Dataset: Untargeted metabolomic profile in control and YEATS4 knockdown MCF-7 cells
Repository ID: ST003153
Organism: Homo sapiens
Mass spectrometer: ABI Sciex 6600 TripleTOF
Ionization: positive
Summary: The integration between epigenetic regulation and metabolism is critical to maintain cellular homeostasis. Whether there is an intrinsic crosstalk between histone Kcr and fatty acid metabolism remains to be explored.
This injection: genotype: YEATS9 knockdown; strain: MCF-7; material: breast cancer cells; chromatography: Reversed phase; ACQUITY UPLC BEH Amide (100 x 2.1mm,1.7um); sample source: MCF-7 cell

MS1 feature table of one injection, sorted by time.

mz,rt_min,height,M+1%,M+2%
119.089,0.58,3.5e4,-,-
286.285,0.58,3.4e4,-,-
300.300,0.58,2.0e4,-,-
387.197,0.59,7.8e5,19,-
228.205,0.59,3.4e5,15,-
404.223,0.59,1.1e5,-,-
211.176,0.59,5.9e4,14,-
193.165,0.59,4.3e4,16,-
175.155,0.59,3.1e4,19,-
267.134,0.59,2.4e4,-,-
867.555,0.60,9.4e4,45,21
884.582,0.60,5.4e4,50,23
889.538,0.60,4.2e4,52,21
105.073,0.60,3.5e4,8,-
171.155,0.60,3.2e4,-,-
385.290,0.61,1.2e6,26,-
255.217,0.61,1.7e5,-,-
546.423,0.61,1.4e5,25,-
361.288,0.61,3.6e4,22,-
389.320,0.61,2.2e4,-,-
526.454,0.61,1.9e4,-,-
363.303,0.63,3.9e4,24,-
238.188,0.63,1.7e4,-,-
590.451,0.64,1.3e5,33,7
387.304,0.64,7.8e4,25,-
849.545,0.64,5.5e4,56,28
821.570,0.64,5.3e4,44,16
838.596,0.64,4.5e4,47,21
843.552,0.64,2.0e4,46,-
810.563,0.64,2.0e4,45,-
570.481,0.64,1.7e4,-,-
365.317,0.64,1.7e4,-,-
339.303,0.65,4.7e5,19,2
337.287,0.65,6.8e4,24,-
803.559,0.65,3.7e4,53,20
793.536,0.65,2.1e4,41,-
155.111,0.65,2.0e4,-,-
831.533,0.65,1.9e4,49,22
325.286,0.65,1.7e4,26,-
316.335,0.66,7.9e5,18,2
311.270,0.66,2.0e5,18,-
634.479,0.66,7.8e4,33,-
80.052,0.66,5.3e4,-,-
202.093,0.66,3.7e4,-,-
313.286,0.66,2.8e4,23,-
785.545,0.66,1.6e4,49,20
437.391,0.67,4.3e4,-,-
558.460,0.67,2.4e4,39,-
288.302,0.68,6.1e6,14,1
386.285,0.68,4.5e4,-,-
402.278,0.68,1.8e4,-,-
378.280,0.68,1.7e4,-,-
340.298,0.69,9.4e4,19,-
199.151,0.69,6.0e4,-,-
678.509,0.69,5.5e4,43,13
172.138,0.69,4.0e4,-,-
163.154,0.69,2.4e4,-,-
360.267,0.69,1.9e4,-,-
109.104,0.69,1.7e4,-,-
332.330,0.69,1.6e4,-,-
356.293,0.69,1.6e4,27,-
643.434,0.69,1.5e4,-,-
136.066,0.70,4.4e4,11,-
149.028,0.70,3.0e4,-,-
433.348,0.70,2.6e4,27,-
130.069,0.70,1.9e4,10,-
298.286,0.70,1.7e4,-,-
312.266,0.71,8.0e4,-,-
722.537,0.71,3.3e4,38,9
355.079,0.73,2.0e5,17,-
625.545,0.73,3.6e4,40,-
649.545,0.73,2.7e4,43,-
623.529,0.73,2.1e4,43,-
599.527,0.73,1.7e4,38,-
577.543,0.74,2.1e5,-,-
575.529,0.74,1.5e5,36,-
603.560,0.74,8.2e4,35,-
528.503,0.74,4.4e4,-,-
601.545,0.74,1.6e4,38,-
549.510,0.75,7.1e4,31,-
547.495,0.75,4.6e4,34,-
372.308,0.75,3.5e4,-,-
521.477,0.75,3.2e4,-,-
247.164,0.77,1.0e5,-,-
114.095,0.77,6.5e4,-,-
332.329,0.78,2.6e4,25,-
175.092,0.78,2.0e4,-,-
288.302,0.79,1.1e6,15,-
832.621,0.79,2.5e5,43,-
884.654,0.79,3.4e4,49,-
274.286,0.80,2.0e7,13,1
808.619,0.80,5.2e5,41,-
782.603,0.80,4.4e5,46,-
780.587,0.80,4.3e5,45,-
806.604,0.80,3.1e5,52,-
318.313,0.80,2.9e5,19,2
834.637,0.80,1.8e5,-,-
804.588,0.80,1.4e5,-,-
862.666,0.80,7.3e4,48,22
766.571,0.80,6.4e4,46,-
811.636,0.80,4.1e4,-,-
764.555,0.80,4.1e4,49,-
837.652,0.80,3.7e4,39,-
792.588,0.80,3.4e4,39,-
794.601,0.80,3.3e4,26,-
830.607,0.80,3.2e4,60,-
790.570,0.80,3.1e4,53,-
290.280,0.80,2.9e4,22,4
860.650,0.80,2.7e4,48,-
812.650,0.80,2.1e4,40,-
796.618,0.80,1.9e4,54,-
786.635,0.81,3.5e5,42,12
784.618,0.81,2.7e5,44,-
754.569,0.81,1.3e5,40,-
778.569,0.81,1.1e5,51,-
772.616,0.81,7.4e4,39,-
738.535,0.81,3.5e4,50,-
768.584,0.81,3.4e4,49,-
770.600,0.81,2.4e4,35,-
774.631,0.81,2.3e4,35,-
740.548,0.81,1.9e4,47,-
736.520,0.81,1.6e4,49,-
246.252,0.82,4.1e4,21,-
752.554,0.82,3.6e4,38,-
758.604,0.83,1.4e6,43,25
756.585,0.83,1.7e5,43,-
745.588,0.83,3.6e4,-,-
123.060,0.88,3.8e6,5,-
80.051,0.88,1.3e5,5,-
78.036,0.88,2.8e4,-,-
282.290,0.96,2.9e4,23,3
300.301,0.96,2.4e4,26,-
288.300,1.10,2.8e4,20,-
274.286,1.12,1.1e6,14,1
832.622,1.43,6.6e4,48,-
298.109,1.44,1.3e5,12,5
862.669,1.48,2.6e4,51,23
808.622,1.50,2.5e5,43,-
836.651,1.50,2.8e4,-,-
250.102,1.50,2.3e4,-,-
806.606,1.53,1.7e5,48,-
834.637,1.53,7.5e4,47,-
810.634,1.54,4.6e4,37,-
804.589,1.55,6.1e4,48,-
766.570,1.58,4.5e4,-,-
244.273,1.58,1.8e4,-,-
782.604,1.59,2.7e5,41,-
780.589,1.60,2.6e5,45,-
764.556,1.61,2.9e4,47,-
767.575,1.61,1.9e4,-,-
778.572,1.62,7.1e4,45,-
768.585,1.62,2.2e4,39,-
786.636,1.66,3.1e5,42,11
784.620,1.66,2.1e5,41,-
754.570,1.67,1.1e5,47,-
772.618,1.68,5.7e4,52,-
738.539,1.68,2.8e4,-,-
770.602,1.69,1.8e4,44,-
150.060,1.70,2.4e4,13,-
752.553,1.71,3.8e4,46,-
246.161,1.71,2.5e4,19,6
758.604,1.73,2.1e6,43,25
756.587,1.74,2.3e5,44,-
746.601,1.76,1.6e5,42,12
744.587,1.77,1.6e5,45,-
732.586,1.79,3.5e6,39,9
730.571,1.80,2.5e6,43,-
716.552,1.81,5.0e4,49,-
728.552,1.81,2.9e4,63,-
718.571,1.82,3.9e5,38,18
704.555,1.87,2.7e6,38,20
726.536,1.87,3.8e4,47,-
688.520,1.87,3.2e4,41,-
702.537,1.88,6.5e4,44,-
690.536,1.88,3.4e4,38,-
692.553,1.90,1.1e5,37,9
304.312,1.91,2.5e4,22,-
678.538,1.93,8.2e5,33,7
676.520,1.93,7.2e4,42,-
700.518,1.94,1.7e4,48,-
650.503,1.97,1.7e4,33,8
226.189,2.02,2.5e5,12,1
244.200,2.02,5.8e4,13,-
208.177,2.02,1.9e4,15,-
884.655,2.04,1.8e4,56,-
266.182,2.04,1.6e4,-,-
832.623,2.06,1.5e5,46,-
415.271,2.06,1.6e4,23,5
862.670,2.07,5.1e4,51,19
830.604,2.07,2.2e4,46,-
808.623,2.08,4.3e5,40,16
806.606,2.08,2.9e5,42,-
804.590,2.08,1.0e5,45,-
834.638,2.09,1.1e5,48,-
167.098,2.09,1.9e4,-,-
794.604,2.09,1.8e4,50,-
780.590,2.10,4.2e5,44,-
782.604,2.10,3.9e5,41,-
778.574,2.10,1.0e5,46,-
792.587,2.10,1.6e4,46,-
768.584,2.11,2.7e4,42,-
790.573,2.11,2.6e4,50,-
786.637,2.12,4.7e5,43,10
784.620,2.12,3.1e5,41,-
754.571,2.12,1.4e5,44,-
772.618,2.12,7.6e4,44,26
766.572,2.12,6.9e4,43,-
764.556,2.13,3.1e4,50,-
770.602,2.13,1.6e4,48,-
758.605,2.14,2.5e6,41,26
756.587,2.14,2.7e5,41,-
746.602,2.16,1.6e5,41,-
744.587,2.16,1.5e5,46,-
738.538,2.16,3.3e4,46,-
740.552,2.16,1.9e4,50,-
732.586,2.17,3.3e6,39,8
730.572,2.17,2.2e6,45,-
230.256,2.17,1.5e5,15,2
752.553,2.17,3.9e4,56,-
718.570,2.18,2.9e5,41,22
728.551,2.19,2.5e4,47,-
704.553,2.20,2.8e6,38,22
726.535,2.20,6.5e4,32,-
702.535,2.20,6.1e4,41,-
692.552,2.21,9.8e4,39,10
716.553,2.21,5.7e4,46,-
714.535,2.21,1.6e4,45,-
690.535,2.22,3.4e4,35,-
678.538,2.23,8.5e5,34,7
676.522,2.23,8.0e4,37,-
688.521,2.23,5.3e4,40,-
700.518,2.23,3.5e4,36,-
186.228,2.25,1.7e4,18,-
252.119,2.27,1.7e5,10,-
136.066,2.27,1.1e5,5,-
339.302,2.28,1.9e4,24,-
266.098,2.28,1.7e4,14,-
230.257,2.31,1.6e5,13,-
331.219,2.36,5.6e5,15,3
353.201,2.36,4.1e4,18,6
359.250,2.36,1.6e4,22,-
428.390,2.37,2.2e4,25,6
426.375,2.40,9.7e4,23,-
400.359,2.45,1.3e5,21,3
398.343,2.47,4.6e4,28,-
136.068,2.50,4.4e6,5,-
119.039,2.50,1.5e5,6,-
436.372,2.52,2.7e4,32,9
428.390,2.52,1.8e4,-,-
109.054,2.52,1.8e4,-,-
426.375,2.53,6.1e4,33,-
372.326,2.53,4.6e4,30,5
434.357,2.54,1.4e5,25,-
725.587,2.54,6.9e4,36,13
723.573,2.54,4.5e4,44,-
456.338,2.54,2.8e4,25,-
508.396,2.54,2.1e4,34,-
435.359,2.55,3.5e4,-,-
353.200,2.55,3.1e4,19,-
331.219,2.57,8.1e5,16,4
113.038,2.57,2.4e5,5,1
703.605,2.57,1.3e5,35,19
701.591,2.57,9.5e4,43,-
400.358,2.57,9.0e4,28,-
245.086,2.57,3.0e4,10,-
675.574,2.58,1.2e5,35,9
408.341,2.58,1.2e5,20,3
398.343,2.59,4.8e4,24,-
480.364,2.59,4.4e4,24,5
137.051,2.63,3.8e6,4,-
110.038,2.63,4.0e4,-,-
273.095,2.64,3.0e4,10,-
159.033,2.65,2.7e5,5,-
372.326,2.65,4.5e4,20,-
175.007,2.65,2.1e4,10,-
114.070,2.66,4.2e5,5,-
295.078,2.66,3.9e4,13,-
404.159,2.67,1.7e5,19,3
703.603,2.67,2.7e4,43,18
701.589,2.67,2.0e4,49,-
267.298,2.68,2.5e4,-,-
268.116,2.69,1.3e7,9,1
408.340,2.69,5.1e4,-,-
480.364,2.70,3.0e4,-,-
675.569,2.70,2.2e4,35,-
598.411,2.70,2.0e4,39,-
543.208,2.72,2.2e4,27,-
550.410,2.73,6.3e4,-,-
372.093,2.74,3.8e4,24,8
544.360,2.74,2.6e4,33,-
466.348,2.74,2.4e4,29,-
522.378,2.78,9.4e5,26,21
480.327,2.78,3.3e4,-,-
510.375,2.79,4.5e4,29,6
598.411,2.79,2.3e4,-,-
144.085,2.79,1.8e4,-,-
520.361,2.80,3.2e4,29,-
550.409,2.81,5.7e4,32,-
146.122,2.81,5.2e4,-,-
508.361,2.81,3.3e4,23,-
496.361,2.82,2.1e6,21,3
303.185,2.83,2.2e4,19,5
536.392,2.85,1.7e4,-,-
494.346,2.86,6.5e5,22,-
522.379,2.87,1.1e6,25,19
376.204,2.87,3.2e4,21,-
483.348,2.88,2.7e4,15,-
497.366,2.90,4.4e5,-,-
482.344,2.94,1.4e5,-,-
110.069,2.95,3.3e5,-,-
185.103,2.95,1.1e5,8,-
354.158,2.95,2.5e4,24,-
82.072,2.95,2.3e4,-,-
468.328,2.98,6.9e5,20,3
480.329,2.98,3.0e5,23,-
454.312,3.01,1.6e5,21,3
452.297,3.03,7.1e4,20,-
284.110,3.04,2.5e4,11,-
275.154,3.21,4.8e4,12,-
112.054,3.22,2.1e4,-,-
166.092,3.33,3.5e4,-,-
295.140,3.33,3.1e4,14,-
317.124,3.33,2.0e4,15,-
265.115,3.34,4.3e4,10,-
260.196,3.39,1.8e5,13,2
307.057,3.39,1.6e5,11,7
159.033,3.39,1.9e4,9,-
137.051,3.40,1.1e6,4,-
559.175,3.40,3.5e5,22,4
291.082,3.40,3.2e5,10,1
269.099,3.40,1.6e5,11,2
537.191,3.40,4.1e4,26,5
575.149,3.40,2.7e4,26,12
367.071,3.40,1.9e4,16,5
124.043,3.41,3.0e4,-,-
327.154,3.41,3.0e4,-,-
442.138,3.49,2.4e4,17,3
152.062,3.51,3.8e5,4,-
174.045,3.51,9.2e4,5,-
190.019,3.51,2.0e4,5,8
325.101,3.51,1.9e4,13,-
135.034,3.51,1.6e4,-,-
207.120,3.52,6.4e4,10,1
170.123,3.54,1.6e4,9,-
256.975,3.56,3.4e4,7,-
210.118,3.56,1.6e4,10,1
283.126,3.59,5.0e4,9,2
265.115,3.60,6.5e4,-,-
136.066,3.60,2.8e4,-,-
144.070,3.60,2.3e4,-,-
272.196,3.60,1.5e4,14,-
271.086,3.62,3.9e4,8,4
128.990,3.62,1.6e4,-,-
307.056,3.66,3.1e4,14,7
200.055,3.68,3.8e5,8,31
154.048,3.68,3.7e5,6,28
118.069,3.68,2.1e4,-,-
246.181,3.72,2.1e6,10,1
187.103,3.72,3.0e4,12,-
488.200,3.74,4.1e4,29,5
266.086,3.75,4.1e4,-,-
509.181,3.75,2.4e4,-,-
583.347,3.75,1.6e4,33,-
487.200,3.76,3.8e5,19,3
112.055,3.76,1.4e5,4,-
244.102,3.76,1.3e5,11,-
173.135,3.80,8.5e4,7,-
244.163,3.86,1.7e4,-,-
256.975,3.87,2.4e4,6,-
166.093,3.92,1.0e6,9,1
369.126,3.92,1.4e5,19,3
264.065,3.92,4.1e4,14,-
204.040,3.92,3.2e4,-,-
191.091,3.92,2.3e4,-,-
572.160,3.92,2.0e4,-,-
77.040,3.92,1.8e4,9,-
534.214,3.92,1.6e4,29,-
120.085,3.93,2.3e6,7,-
188.078,3.93,8.3e5,10,1
205.105,3.93,2.5e5,10,-
103.057,3.93,2.2e5,7,-
146.064,3.93,7.5e4,8,-
408.139,3.93,4.9e4,23,5
159.096,3.93,3.8e4,9,-
149.064,3.93,3.7e4,15,-
118.068,3.93,3.0e4,-,-
131.053,3.93,2.8e4,-,-
144.085,3.93,2.5e4,-,-
107.052,3.93,1.8e4,8,-
132.085,3.93,1.7e4,13,-
447.151,3.93,1.7e4,-,-
232.164,3.96,5.2e6,10,1
463.320,3.96,6.0e4,25,-
173.087,3.97,8.3e4,8,-
256.973,4.01,2.9e4,10,-
335.141,4.04,2.4e4,16,-
306.095,4.06,9.2e5,9,-
132.107,4.06,5.7e5,5,-
86.099,4.06,4.3e5,5,-
322.069,4.06,4.0e5,9,6
